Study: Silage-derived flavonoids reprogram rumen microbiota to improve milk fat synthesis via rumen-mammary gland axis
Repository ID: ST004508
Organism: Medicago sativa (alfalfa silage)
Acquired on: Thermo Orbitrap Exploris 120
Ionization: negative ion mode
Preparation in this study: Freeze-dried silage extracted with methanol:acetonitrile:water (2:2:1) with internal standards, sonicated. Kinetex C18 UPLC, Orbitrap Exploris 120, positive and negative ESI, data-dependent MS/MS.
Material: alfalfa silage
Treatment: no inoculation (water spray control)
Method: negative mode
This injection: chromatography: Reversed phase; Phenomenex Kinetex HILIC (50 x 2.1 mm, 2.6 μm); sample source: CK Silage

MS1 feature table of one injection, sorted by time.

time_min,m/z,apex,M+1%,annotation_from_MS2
3.48,797.154,1.2e7,38,
3.48,627.137,9.4e6,32,
3.48,566.281,8.6e6,62,
3.49,581.287,9.1e7,63,
3.49,341.089,8.2e7,14,
3.50,574.258,1.0e7,61,
3.50,269.174,9.0e6,18,C15H25O4-
3.50,615.112,2.5e7,40,
3.50,513.159,1.1e7,30,
3.51,227.128,9.4e7,13,
3.51,243.123,1.8e7,13,C12H19O5-
3.51,229.143,6.1e7,12,
3.51,722.133,1.7e7,42,
3.51,559.216,1.2e7,36,
3.52,659.138,2.8e8,36,
3.52,695.114,8.8e7,37,C34H28ClO14-
3.52,392.060,2.0e7,21,C17H14NO10-
3.52,73.238,1.2e7,-,
3.52,314.041,1.0e7,-,
3.53,329.065,1.2e9,18,
3.53,397.203,8.9e7,47,
3.53,495.188,3.3e7,25,
3.53,795.414,1.9e7,49,
3.53,149.060,3.4e7,9,C9H9O2-
3.53,508.258,2.9e7,61,
3.53,413.147,1.2e7,19,
3.53,428.221,1.0e7,48,
3.54,201.112,7.7e7,11,
3.54,269.138,3.5e7,15,C14H21O5-
3.55,384.237,1.0e7,21,C20H34NO6-
3.55,383.068,9.6e6,39,
3.57,271.060,3.9e7,17,
3.57,594.258,1.4e7,66,
3.57,667.223,1.3e7,36,
3.57,345.060,1.2e7,17,C17H13O8-
3.57,681.144,9.5e6,35,
3.57,373.055,8.8e6,17,C18H13O9-
3.57,315.216,8.7e6,17,
3.57,629.128,4.3e7,37,
3.57,507.251,1.7e7,56,
3.57,665.104,1.5e7,37,
3.58,267.123,4.5e7,16,C14H19O5-
3.58,517.191,1.2e7,25,C23H33O13-
3.58,435.229,1.1e7,62,
3.58,223.133,1.0e7,15,C13H19O3-
3.58,245.138,2.4e7,13,C12H21O5-
3.58,301.201,2.3e7,18,
3.58,362.050,1.2e7,20,
3.58,335.031,1.1e7,17,
3.58,442.243,1.1e7,27,C22H36NO8-
3.58,679.276,8.7e6,74,
3.59,299.055,1.0e9,18,
3.59,599.117,1.6e8,36,
3.59,635.094,4.0e7,35,
3.59,284.031,1.6e7,-,
3.59,943.487,8.6e6,51,C47H75O19-
3.60,331.117,1.2e7,19,
3.60,255.159,1.0e7,16,C14H23O4-
3.61,315.050,9.2e7,17,C16H11O7-
3.61,615.112,1.9e7,35,
3.61,781.435,1.4e7,44,
3.61,420.224,1.2e7,47,
3.61,313.034,1.1e7,-,C16H9O7-
3.61,413.216,2.3e7,48,
3.62,115.076,3.8e7,6,
3.62,493.235,2.2e7,52,
3.62,569.107,1.9e7,35,
3.62,273.169,8.5e6,19,C14H25O5-
3.62,605.083,8.4e6,-,
3.63,585.102,2.2e7,33,
3.63,591.242,1.3e7,80,
3.63,331.044,2.5e7,11,
3.63,375.074,2.0e7,17,
3.63,264.123,9.7e6,18,
3.63,415.065,8.7e6,25,C20H15O10-
3.63,726.268,8.3e6,93,
3.64,269.044,1.2e9,16,
3.64,539.096,5.5e7,31,
3.64,771.284,1.2e7,86,
3.64,763.287,1.0e7,106,
3.64,599.240,8.7e6,63,
3.64,283.024,2.2e7,-,C15H7O6-
3.64,303.216,2.0e7,19,C16H31O5-
3.64,734.265,8.6e6,81,
3.65,285.039,1.4e9,16,
3.65,555.091,1.2e8,32,
3.65,571.086,8.5e7,31,
3.65,301.034,3.9e7,16,
3.65,591.068,1.0e7,34,
3.66,690.258,9.6e6,85,
3.66,607.062,9.0e6,-,
3.66,199.133,2.3e7,12,C11H19O3-
3.66,698.255,1.7e7,81,
3.67,563.229,9.1e6,60,
3.67,706.253,8.8e6,88,
3.67,267.029,3.3e7,17,
3.68,420.206,3.1e7,50,
3.68,211.133,1.4e7,15,
3.70,427.232,2.4e7,51,
3.70,323.185,2.2e7,19,C18H27O5-
3.70,795.451,1.2e7,49,
3.70,191.070,1.1e7,11,
3.70,435.229,1.0e7,50,
3.70,255.065,8.6e6,17,
3.71,89.024,6.1e7,-,C3H5O3-
3.72,655.440,1.0e8,39,C36H63O10-
3.72,363.193,4.5e7,19,C18H32ClO5-
3.72,390.212,2.9e7,-,
3.72,329.222,2.0e7,10,
3.73,215.128,2.9e7,14,C11H19O4-
3.73,811.445,9.0e6,49,
3.73,377.159,2.3e7,21,C20H25O7-
3.73,347.242,9.2e6,18,
3.74,429.081,2.9e7,23,C21H17O10-
3.74,267.065,8.3e6,22,
3.75,957.503,3.0e7,50,
3.75,497.204,1.9e7,24,
3.75,495.189,1.2e7,24,
3.75,470.232,9.1e6,53,
3.76,201.149,1.7e7,14,
3.76,624.287,8.6e6,71,
3.78,971.482,3.5e7,60,
3.78,971.984,1.4e7,147,
3.78,343.081,1.0e7,19,
3.78,399.070,1.9e8,23,C20H15O9-
3.78,485.237,7.4e7,55,
3.78,277.034,1.6e7,13,C13H9O7-
3.79,413.216,1.4e7,44,
3.79,331.248,1.2e7,21,
3.80,183.138,4.0e7,11,
3.80,227.128,1.3e8,14,C12H19O4-
3.80,955.487,8.9e6,54,
3.81,619.383,3.0e7,40,C35H55O9-
3.81,269.081,1.2e7,16,
3.82,825.425,2.4e7,48,
3.83,412.208,1.6e7,48,
3.83,215.128,2.9e7,12,
3.83,197.117,1.3e7,12,
3.84,213.149,1.5e8,13,
3.84,665.388,2.5e7,38,
3.84,815.477,1.7e7,49,
3.84,301.201,1.2e7,18,C16H29O5-
3.84,377.159,1.2e7,23,C20H25O7-
3.84,329.232,3.0e8,20,
3.84,339.180,3.7e7,36,
3.84,659.471,2.0e7,40,
3.84,657.456,1.9e7,40,
3.84,679.367,1.2e7,41,C36H55O12-
3.84,199.133,1.0e7,13,
3.84,392.227,8.7e6,19,
3.85,365.208,1.9e7,21,
3.86,332.190,5.4e7,38,
3.86,285.206,3.4e7,19,
3.86,278.139,2.9e7,15,C15H20NO4-
3.86,707.398,1.2e7,40,C38H59O12-
3.86,811.446,9.1e6,-,C42H67O15-
3.86,669.419,1.1e8,38,C36H61O11-
3.86,287.222,7.6e7,18,C16H31O4-
3.87,299.055,1.7e7,17,
3.88,327.216,9.5e8,20,
3.89,307.190,1.1e8,21,
3.90,229.143,1.1e8,13,C12H21O4-
3.90,195.138,1.5e7,13,
3.91,225.149,3.5e7,15,C13H21O3-
3.91,312.123,1.2e7,20,C18H18NO4-
3.91,239.128,3.9e7,14,C13H19O4-
3.91,521.248,2.1e7,57,
3.91,499.253,2.0e7,52,
3.92,223.133,4.0e7,14,
3.92,325.201,3.3e7,-,C18H29O5-
3.92,343.105,9.4e6,14,
3.93,309.206,8.9e7,20,
3.93,305.175,4.8e7,20,C18H25O4-
3.93,403.305,1.4e7,21,C22H43O6-
3.93,957.504,1.4e7,53,
3.94,649.393,1.3e7,38,
3.94,399.237,1.1e7,23,C21H35O7-
3.94,955.450,1.1e7,51,
3.94,477.222,9.6e6,20,
3.94,507.232,3.1e7,58,
3.95,329.232,1.9e8,20,
3.95,215.164,2.3e7,12,C12H23O3-
3.96,548.253,1.5e7,58,
3.96,433.214,1.2e7,49,
3.96,365.208,8.4e6,20,
3.96,426.224,1.7e7,49,
3.97,331.248,3.0e7,22,
3.97,241.143,2.6e7,12,
3.97,667.403,2.4e7,-,C36H59O11-
3.97,374.289,1.5e7,24,C20H40NO5-
3.97,813.461,1.3e7,43,
3.97,829.456,8.6e6,48,
3.98,311.185,5.1e7,19,
3.99,311.221,5.5e7,21,
3.99,401.253,1.1e7,23,C21H37O7-
3.99,369.227,1.8e7,20,C20H33O6-
3.99,668.405,1.2e7,-,
4.00,243.065,4.5e7,15,C14H11O4-
4.00,665.424,3.6e7,43,C37H61O10-
4.00,332.190,1.9e7,40,
4.00,641.380,1.4e7,41,
4.00,811.445,1.1e7,43,C42H67O15-
4.01,331.183,8.9e6,41,
4.01,663.373,2.6e7,39,C36H55O11-
4.02,289.180,2.1e7,19,C18H25O3-
4.02,229.143,2.0e7,13,
4.02,536.253,8.5e6,55,
4.03,340.211,8.5e6,20,C18H30NO5-
4.05,89.024,5.7e7,-,C3H5O3-
4.05,313.237,2.9e7,20,C18H33O4-
4.06,281.044,4.3e7,17,C16H9O5-
4.06,469.224,1.4e7,53,
4.07,440.300,1.5e7,27,C24H42NO6-
4.08,649.393,2.1e7,39,
4.09,679.440,5.1e7,41,C38H63O10-
4.09,655.396,2.1e7,40,
4.09,682.415,1.2e7,43,
4.10,651.409,1.5e7,37,C36H59O10-
4.10,484.230,4.2e7,53,
4.11,969.466,8.8e6,57,
4.12,396.195,1.2e7,42,
4.12,487.341,2.0e7,35,
4.12,647.378,1.2e7,40,C36H55O10-
4.13,239.128,1.4e7,15,C13H19O4-
4.13,415.268,2.8e7,25,
4.14,305.175,1.4e7,19,C18H25O4-
4.15,653.424,1.1e8,39,
4.15,411.201,4.4e7,46,
4.15,315.253,1.9e7,21,
4.15,369.121,1.2e7,18,C14H25O9S-
4.15,143.107,1.2e7,8,
4.17,823.409,2.6e7,51,
4.17,413.216,9.7e6,14,
4.17,345.182,3.2e7,20,
4.17,293.175,2.4e7,19,
4.18,291.195,1.6e7,18,
4.18,827.440,1.4e7,43,C42H67O16-
4.18,251.164,1.0e7,18,
4.18,309.206,5.5e8,20,C18H29O4-
4.18,297.039,4.7e7,19,
4.18,243.159,1.4e7,16,C13H23O4-
4.18,619.419,1.1e7,43,C36H59O8-
4.18,253.180,9.0e6,17,
4.19,1057.481,8.3e6,58,C51H77O23-
4.20,528.237,1.1e7,59,
4.20,311.221,4.0e8,20,C18H31O4-
4.20,663.372,9.0e6,42,C36H55O11-
4.20,621.435,8.9e6,38,
4.21,89.024,5.4e7,-,C3H5O3-
4.21,347.198,2.7e7,17,
4.21,285.206,9.8e6,16,C16H29O4-
4.22,325.201,1.8e7,20,
4.23,255.159,1.1e7,17,C14H23O4-
4.24,307.190,8.2e7,20,C18H27O4-
4.24,417.284,8.8e6,25,
4.25,651.409,6.2e7,40,
4.25,339.216,8.3e6,19,C19H31O5-
4.27,939.493,8.7e6,57,
4.28,391.224,9.7e6,23,
4.28,911.497,7.4e7,52,
4.28,330.175,2.3e7,40,
4.28,661.357,1.8e7,39,C36H53O11-
4.29,801.432,1.1e7,96,
4.30,485.074,8.3e7,24,C20H21O12S-
4.30,315.253,3.0e7,21,C18H35O4-
4.31,977.483,3.4e7,53,
4.32,941.506,2.9e8,54,
4.32,104.613,1.2e7,-,
4.32,279.195,8.9e6,18,
4.33,433.258,1.0e7,25,C25H37O6-
4.35,257.175,1.4e7,17,
4.36,157.123,2.2e7,10,
4.36,309.133,2.0e7,18,
4.36,992.524,1.6e7,107,
4.37,521.266,2.1e7,59,
4.37,287.221,9.6e6,17,C16H31O4-
4.37,289.180,9.2e6,21,C18H25O3-
4.38,313.237,5.0e7,20,
4.40,369.121,1.3e8,16,
4.42,501.320,1.0e7,29,C30H45O6-
4.44,327.172,8.4e6,18,
4.44,275.200,1.8e8,19,C18H27O2-
4.44,235.169,5.6e7,16,
4.44,265.147,9.9e6,15,C12H25O4S-
4.45,293.210,2.3e9,20,
4.45,587.429,1.9e8,40,C36H59O6-
4.45,329.187,8.3e7,21,
4.45,585.414,2.5e7,39,
4.45,609.411,1.0e7,41,
4.47,603.424,3.2e7,40,
4.48,291.195,3.9e8,19,C18H27O3-
4.48,309.206,8.5e7,20,C18H29O4-
4.48,345.182,1.7e7,20,
4.48,765.439,1.4e7,45,
4.51,795.450,9.8e7,46,C42H67O14-
4.51,285.206,1.6e7,17,
4.51,190.257,1.0e7,11,
4.55,315.253,1.6e7,19,
4.55,392.279,1.5e7,23,C23H38NO4-
4.55,295.226,5.0e8,20,C18H31O3-
4.55,331.203,2.2e7,21,
4.55,591.461,1.9e7,39,
4.56,1067.538,1.5e7,56,C54H83O21-
4.60,381.263,4.4e7,22,C22H37O5-
4.61,395.136,5.1e8,19,
4.61,293.211,3.1e8,20,C18H29O3-
4.61,297.233,1.1e7,-,
4.61,589.445,1.1e7,45,
4.62,311.221,3.8e7,20,
4.63,406.294,3.1e7,26,C24H40NO4-
4.64,371.136,3.6e7,-,C14H27O9S-
4.64,271.227,2.7e7,19,C16H31O3-
4.65,165.040,1.8e7,4,
4.65,423.072,1.0e7,35,
4.66,939.492,2.5e7,51,
4.66,365.268,8.2e6,23,C22H37O4-
4.68,321.242,1.2e7,19,
4.68,593.476,9.7e6,41,
4.68,275.200,8.3e6,21,
4.70,297.242,7.7e8,20,
4.70,333.219,5.0e7,20,
4.70,595.492,4.7e7,38,
4.70,185.154,1.1e7,12,
4.70,373.167,1.6e7,20,
4.71,205.159,8.4e7,14,
4.72,605.238,4.4e7,39,
4.72,440.279,2.5e7,30,C27H38NO4-
4.72,408.310,1.1e7,32,C24H42NO4-
4.72,378.240,9.1e6,-,
4.74,392.256,1.7e7,21,
4.76,356.235,1.6e7,22,
4.76,380.279,1.1e7,24,
4.76,422.266,8.2e6,24,
4.76,313.237,1.3e7,19,C18H33O4-
4.76,633.398,1.3e7,40,
4.76,365.232,8.7e6,23,C21H33O5-
4.79,345.169,8.8e6,20,C20H25O5-
4.80,89.024,4.3e7,-,C3H5O3-
4.80,337.237,8.7e6,22,C20H33O4-
4.81,249.185,1.0e7,18,
4.83,603.424,9.7e6,40,C36H59O7-
4.84,677.351,8.1e7,40,C36H53O12-
4.84,199.169,1.2e8,13,
4.84,411.273,1.3e7,25,C23H39O6-
4.84,387.229,1.1e7,21,
4.85,297.242,7.8e7,19,
4.87,299.258,2.6e8,19,
4.87,335.234,3.1e7,19,
4.88,599.523,1.3e7,41,C36H71O6-
4.88,497.091,4.6e7,42,
4.88,239.059,4.6e7,-,
4.88,223.027,3.9e7,-,
4.88,410.326,1.4e7,26,C24H44NO4-
4.89,547.233,1.8e7,37,
4.92,358.250,3.7e7,22,
4.92,263.200,4.9e7,19,
4.92,543.331,3.1e7,35,C32H47O7-
4.92,382.294,1.7e7,25,
4.93,809.393,3.2e7,42,C41H61O16-
4.96,275.200,1.7e7,20,C18H27O2-
4.97,251.201,9.5e6,16,
5.01,100.933,1.6e7,-,
5.01,439.320,8.4e6,35,
5.02,293.211,2.0e8,19,C18H29O3-
5.02,287.221,2.9e7,17,C16H31O4-
5.03,555.439,3.4e8,39,C36H59O4-
5.04,277.216,1.7e9,20,C18H29O2-
5.04,1027.507,4.6e7,57,
5.04,591.259,3.9e7,38,
5.04,313.192,2.8e7,20,
5.05,437.147,1.4e7,19,
5.05,243.195,7.7e7,15,C14H27O3-
5.05,271.227,2.3e7,16,C16H31O3-
5.06,997.497,1.0e7,-,C50H77O20-
5.07,766.381,1.3e7,47,
5.07,89.024,1.9e7,-,C3H5O3-
5.08,311.294,1.9e7,23,
5.08,239.059,4.5e7,-,
5.08,265.216,1.9e7,18,
5.08,311.167,1.7e7,20,
5.08,598.128,1.7e7,45,
5.09,571.109,9.5e7,51,
5.09,223.027,3.8e7,-,
5.09,313.077,1.7e7,24,
5.10,239.200,2.0e7,17,
5.10,421.225,1.5e7,24,
5.11,227.201,1.2e8,16,
5.14,750.386,5.3e7,45,
5.14,777.405,1.0e7,44,
5.14,253.216,3.5e7,16,
5.14,543.282,1.1e7,26,
5.15,376.284,2.4e7,22,
5.16,734.391,1.1e8,47,
5.16,761.410,1.8e7,45,
5.18,426.276,3.1e7,26,
5.18,453.295,1.2e7,27,
5.19,279.231,6.9e8,20,
5.19,559.471,1.3e8,39,C36H63O4-
5.19,390.299,1.2e8,26,
5.19,781.607,9.0e6,52,
